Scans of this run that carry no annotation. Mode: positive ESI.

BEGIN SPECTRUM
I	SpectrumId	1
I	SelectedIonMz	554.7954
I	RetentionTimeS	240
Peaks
87.042, 12
109.066, 11
131.113, 10
133.084, 58
135.098, 11
149.094, 11
155.096, 14
182.082, 12
193.049, 100
221.142, 16
237.075, 49
239.907, 10
255.064, 13
278.188, 11
281.095, 14
393.259, 11
552.326, 13
552.735, 13
END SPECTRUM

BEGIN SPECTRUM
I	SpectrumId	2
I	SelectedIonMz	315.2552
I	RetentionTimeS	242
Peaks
104.068, 9
122.102, 7
123.126, 8
137.129, 7
149.064, 8
153.131, 7
157.089, 7
195.063, 7
211.148, 9
212.201, 100
213.205, 36
223.107, 11
228.160, 6
244.163, 6
257.221, 8
295.175, 6
313.157, 8
313.675, 6
END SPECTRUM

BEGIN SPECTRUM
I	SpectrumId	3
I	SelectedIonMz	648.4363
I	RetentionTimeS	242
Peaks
90.065, 28
133.089, 75
147.100, 40
177.111, 27
178.113, 34
191.122, 24
227.171, 28
229.120, 30
238.073, 30
287.166, 32
287.956, 30
295.179, 26
307.196, 23
383.227, 24
395.716, 28
437.317, 36
631.428, 100
646.428, 95
END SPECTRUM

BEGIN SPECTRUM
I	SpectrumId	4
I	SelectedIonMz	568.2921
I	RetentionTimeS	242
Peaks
89.055, 22
102.067, 20
133.088, 22
149.098, 19
168.036, 21
177.112, 33
193.048, 100
233.073, 18
237.077, 91
326.187, 26
340.139, 18
357.410, 19
375.154, 20
492.262, 18
525.279, 23
544.272, 19
557.258, 21
565.326, 21
END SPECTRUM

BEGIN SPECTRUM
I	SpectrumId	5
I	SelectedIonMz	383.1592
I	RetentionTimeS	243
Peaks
107.084, 85
140.067, 82
145.021, 65
155.047, 66
228.120, 76
237.121, 77
238.104, 64
255.177, 76
321.208, 65
335.188, 58
347.226, 84
353.157, 100
364.262, 78
365.259, 59
367.200, 58
368.216, 56
381.220, 77
381.266, 81
END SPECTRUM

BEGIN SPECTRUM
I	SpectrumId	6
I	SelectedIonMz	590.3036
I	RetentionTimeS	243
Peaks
133.086, 70
134.101, 16
146.093, 24
150.036, 15
177.110, 24
193.047, 100
209.761, 17
215.074, 15
221.135, 19
237.077, 51
238.083, 26
309.177, 17
325.130, 29
337.091, 14
353.221, 21
572.033, 14
587.793, 25
588.374, 32
END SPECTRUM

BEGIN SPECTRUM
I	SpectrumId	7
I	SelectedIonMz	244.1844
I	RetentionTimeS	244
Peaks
180.173, 8
181.156, 5
198.184, 4
226.180, 100
227.184, 11
END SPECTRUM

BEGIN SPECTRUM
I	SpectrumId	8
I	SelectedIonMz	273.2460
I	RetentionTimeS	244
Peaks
212.202, 100
213.205, 7
215.043, 5
255.236, 4
END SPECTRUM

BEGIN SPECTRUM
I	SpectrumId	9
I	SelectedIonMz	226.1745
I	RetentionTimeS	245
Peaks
95.086, 20
96.091, 24
110.099, 21
133.101, 24
149.132, 22
163.146, 100
165.018, 22
173.129, 12
180.169, 5
181.107, 16
192.112, 18
198.183, 29
199.046, 6
208.168, 56
210.161, 13
END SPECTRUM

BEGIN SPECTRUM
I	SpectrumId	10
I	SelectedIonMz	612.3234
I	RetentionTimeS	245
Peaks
89.052, 27
103.045, 26
133.088, 32
155.101, 17
173.079, 18
177.111, 50
193.049, 100
217.108, 17
221.140, 49
233.132, 23
237.074, 51
261.111, 17
263.091, 20
278.191, 21
339.687, 18
368.243, 18
455.196, 17
610.381, 31
END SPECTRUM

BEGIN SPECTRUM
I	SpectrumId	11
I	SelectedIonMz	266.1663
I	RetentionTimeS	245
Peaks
173.123, 100
231.177, 74
241.117, 85
249.142, 43
250.200, 73
END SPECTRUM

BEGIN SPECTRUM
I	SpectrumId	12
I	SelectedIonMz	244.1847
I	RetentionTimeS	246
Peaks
107.081, 17
125.083, 9
131.084, 10
131.972, 6
151.023, 8
157.159, 7
159.096, 10
163.148, 9
165.130, 10
173.137, 9
180.181, 13
183.134, 6
192.106, 9
208.167, 21
226.179, 100
227.183, 17
END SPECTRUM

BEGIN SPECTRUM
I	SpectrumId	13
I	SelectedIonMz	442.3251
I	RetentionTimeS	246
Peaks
89.060, 28
117.092, 11
133.087, 36
174.035, 9
175.112, 12
175.167, 21
193.055, 22
195.101, 13
199.121, 13
237.075, 15
282.158, 11
343.186, 10
346.155, 11
373.231, 10
423.268, 16
425.226, 9
425.313, 100
426.310, 19
END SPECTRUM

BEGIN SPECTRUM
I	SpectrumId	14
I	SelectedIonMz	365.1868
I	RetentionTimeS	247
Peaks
162.056, 20
187.115, 24
228.118, 22
233.118, 25
241.188, 23
257.194, 23
274.187, 22
278.182, 23
283.166, 25
297.139, 27
299.162, 24
301.173, 37
319.187, 24
324.244, 24
329.173, 50
329.239, 20
347.183, 100
349.199, 41
END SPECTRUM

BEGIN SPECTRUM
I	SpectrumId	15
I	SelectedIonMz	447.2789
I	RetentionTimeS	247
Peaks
160.103, 83
168.107, 53
199.112, 90
225.117, 54
233.071, 66
256.126, 77
271.082, 75
296.706, 60
311.229, 55
354.225, 57
355.231, 47
377.166, 66
383.231, 52
393.135, 52
405.712, 93
425.220, 93
431.207, 55
444.240, 100
END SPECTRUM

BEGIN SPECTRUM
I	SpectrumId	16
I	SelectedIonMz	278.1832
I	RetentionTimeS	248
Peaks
105.068, 35
117.069, 20
124.967, 9
141.091, 12
153.075, 11
155.090, 9
178.083, 11
179.090, 25
191.087, 29
193.104, 9
203.090, 10
204.147, 10
205.103, 9
218.108, 10
221.154, 11
233.134, 100
253.122, 12
259.175, 9
END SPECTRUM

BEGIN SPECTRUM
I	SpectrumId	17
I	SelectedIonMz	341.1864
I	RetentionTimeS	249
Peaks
93.072, 9
121.063, 7
133.089, 6
149.021, 10
184.112, 10
193.049, 21
199.147, 8
212.165, 10
225.049, 8
237.045, 10
248.211, 9
269.050, 8
284.145, 7
285.224, 9
309.066, 7
325.238, 8
339.212, 6
341.191, 100
END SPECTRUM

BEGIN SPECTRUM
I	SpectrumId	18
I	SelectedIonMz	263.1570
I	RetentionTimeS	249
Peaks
109.101, 38
123.082, 34
157.097, 20
159.081, 20
171.030, 25
173.129, 43
178.967, 27
199.149, 40
202.163, 34
205.983, 24
217.160, 100
220.086, 29
221.106, 45
222.141, 26
227.142, 27
245.148, 28
254.116, 25
261.108, 18
END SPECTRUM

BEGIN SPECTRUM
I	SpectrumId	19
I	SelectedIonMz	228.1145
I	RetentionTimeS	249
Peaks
119.086, 100
127.075, 78
147.121, 36
183.136, 60
189.034, 79
213.148, 78
END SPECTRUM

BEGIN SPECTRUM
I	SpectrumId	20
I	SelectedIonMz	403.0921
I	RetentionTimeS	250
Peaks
149.024, 7
193.050, 100
194.053, 20
195.054, 5
237.076, 52
238.078, 7
269.050, 8
341.069, 33
342.065, 9
359.077, 39
360.075, 6
385.090, 65
386.092, 16
387.107, 5
END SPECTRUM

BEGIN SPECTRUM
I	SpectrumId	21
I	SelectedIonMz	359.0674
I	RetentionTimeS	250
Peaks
149.031, 17
193.049, 100
194.049, 12
200.201, 5
207.172, 7
221.131, 9
263.182, 6
265.059, 6
270.045, 8
279.058, 6
285.156, 4
304.195, 5
309.129, 6
323.191, 5
341.071, 25
343.078, 5
END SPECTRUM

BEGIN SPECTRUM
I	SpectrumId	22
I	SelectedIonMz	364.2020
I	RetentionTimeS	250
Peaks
123.119, 17
147.077, 12
163.113, 14
174.142, 15
210.134, 18
255.172, 52
259.146, 13
271.207, 14
316.206, 100
317.171, 12
317.206, 14
318.211, 13
321.196, 12
334.211, 15
335.219, 30
346.205, 18
347.180, 15
362.216, 21
END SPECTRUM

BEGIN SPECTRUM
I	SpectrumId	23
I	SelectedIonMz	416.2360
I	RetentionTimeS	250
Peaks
87.041, 17
123.078, 14
135.079, 12
161.994, 12
183.119, 13
205.123, 13
207.059, 12
244.184, 15
248.144, 12
295.186, 16
301.127, 13
302.148, 54
303.136, 13
341.189, 14
360.223, 16
371.210, 12
381.185, 13
416.241, 100
END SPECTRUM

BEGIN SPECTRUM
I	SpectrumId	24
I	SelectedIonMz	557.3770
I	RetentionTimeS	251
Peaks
103.077, 11
133.089, 10
147.101, 7
174.074, 7
177.114, 12
200.099, 8
209.152, 7
219.170, 8
228.120, 17
239.182, 8
256.120, 8
265.127, 12
277.141, 9
277.201, 11
351.220, 7
352.995, 10
353.230, 100
385.093, 12
END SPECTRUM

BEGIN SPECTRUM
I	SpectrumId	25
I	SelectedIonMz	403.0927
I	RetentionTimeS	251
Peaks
149.025, 7
193.048, 100
194.053, 6
237.075, 47
238.081, 7
239.082, 5
277.214, 5
313.075, 5
341.065, 24
342.065, 6
359.076, 46
360.073, 5
385.093, 71
386.098, 9
387.094, 7
387.235, 7
END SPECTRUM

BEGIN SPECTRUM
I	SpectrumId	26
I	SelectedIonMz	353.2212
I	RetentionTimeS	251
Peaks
111.115, 72
119.087, 68
123.117, 76
125.130, 76
151.075, 88
166.092, 59
201.170, 60
207.062, 50
249.224, 48
257.189, 37
301.217, 51
306.216, 59
331.106, 53
333.182, 76
336.248, 64
351.137, 63
351.194, 36
351.259, 100
END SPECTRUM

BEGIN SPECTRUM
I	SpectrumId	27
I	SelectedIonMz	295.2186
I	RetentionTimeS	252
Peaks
97.102, 20
107.082, 21
109.101, 25
115.048, 21
121.103, 28
125.096, 21
133.107, 29
135.065, 17
139.102, 29
157.086, 25
189.173, 37
217.160, 27
233.132, 27
259.208, 22
277.135, 21
277.177, 38
277.213, 100
278.220, 19
END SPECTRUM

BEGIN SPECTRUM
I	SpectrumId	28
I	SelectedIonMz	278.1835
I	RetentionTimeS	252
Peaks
95.088, 22
109.064, 15
117.067, 19
157.093, 16
221.146, 16
225.069, 9
233.131, 12
234.126, 14
237.813, 5
242.099, 12
259.133, 12
259.166, 9
261.150, 12
278.187, 100
END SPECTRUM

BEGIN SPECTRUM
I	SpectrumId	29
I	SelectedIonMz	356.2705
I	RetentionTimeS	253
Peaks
123.117, 100
140.144, 34
172.169, 16
END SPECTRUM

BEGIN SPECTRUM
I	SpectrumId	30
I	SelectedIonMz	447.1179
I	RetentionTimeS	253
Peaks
157.098, 12
183.107, 13
191.127, 21
193.027, 12
193.049, 73
219.076, 11
237.075, 100
251.190, 15
327.191, 13
333.079, 17
385.092, 47
385.141, 12
386.098, 32
387.018, 13
429.116, 75
430.122, 20
434.720, 12
445.272, 32
END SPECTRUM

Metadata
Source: Homo sapiens
Mass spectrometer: maXis
Study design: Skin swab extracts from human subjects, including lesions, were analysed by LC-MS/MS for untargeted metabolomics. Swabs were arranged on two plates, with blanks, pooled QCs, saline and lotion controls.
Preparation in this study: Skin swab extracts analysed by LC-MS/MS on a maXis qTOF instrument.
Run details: material: skin swab extract
Dataset: skin swabs
Repository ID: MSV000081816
